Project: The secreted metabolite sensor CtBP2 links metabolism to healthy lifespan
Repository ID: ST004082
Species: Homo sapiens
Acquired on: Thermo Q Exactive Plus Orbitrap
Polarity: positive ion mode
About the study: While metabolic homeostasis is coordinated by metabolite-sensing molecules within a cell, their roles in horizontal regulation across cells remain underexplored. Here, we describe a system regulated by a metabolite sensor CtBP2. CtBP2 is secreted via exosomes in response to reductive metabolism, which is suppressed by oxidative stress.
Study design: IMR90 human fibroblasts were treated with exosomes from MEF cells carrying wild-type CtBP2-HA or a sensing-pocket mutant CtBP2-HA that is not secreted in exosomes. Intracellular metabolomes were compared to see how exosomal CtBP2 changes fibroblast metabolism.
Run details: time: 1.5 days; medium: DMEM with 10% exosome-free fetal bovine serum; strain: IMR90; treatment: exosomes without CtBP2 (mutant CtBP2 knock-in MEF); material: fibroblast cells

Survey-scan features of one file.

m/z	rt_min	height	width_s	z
132.077	14.92	3.0e5	4	-
132.077	15.00	3.1e5	3	-
132.077	15.14	3.3e5	8	-
622.029	15.20	1.0e6	344	-
132.077	15.31	3.0e5	3	-
132.077	15.34	3.0e5	2	-
132.077	15.50	3.0e5	2	-
132.077	15.58	3.1e5	3	-
132.077	15.61	3.0e5	3	-
132.077	15.68	3.0e5	12	-
132.077	15.83	2.7e5	3	-
659.984	15.95	1.7e5	2	1
142.026	16.00	2.8e5	3	-
132.077	16.03	3.3e5	10	-
142.026	16.04	7.2e5	4	-
348.070	16.04	1.8e5	19	1
142.026	16.10	1.1e6	4	1
132.077	16.12	3.2e5	11	-
142.026	16.13	9.5e5	3	1
132.077	16.16	3.1e5	4	-
184.073	16.21	2.5e5	2	-
184.073	16.30	8.6e6	3	-
222.029	16.32	2.0e5	2	1
184.073	16.34	1.2e7	2	-
156.042	16.34	1.7e5	9	1
65.060	16.35	2.1e5	8	-
184.073	16.37	1.4e7	3	1
367.139	16.37	2.4e6	9	1
550.205	16.37	5.3e5	9	-
185.076	16.40	7.2e5	5	1
150.969	16.41	2.3e5	8	-
132.077	16.44	2.2e5	4	-
132.077	16.50	2.5e5	3	-
132.077	16.53	3.0e5	3	-
324.059	16.60	2.7e5	12	1
150.969	16.67	1.7e5	12	-
132.077	16.75	2.8e5	3	-
622.029	16.87	9.9e5	51	1
150.969	16.93	2.1e5	11	1
132.077	16.99	2.5e5	3	-
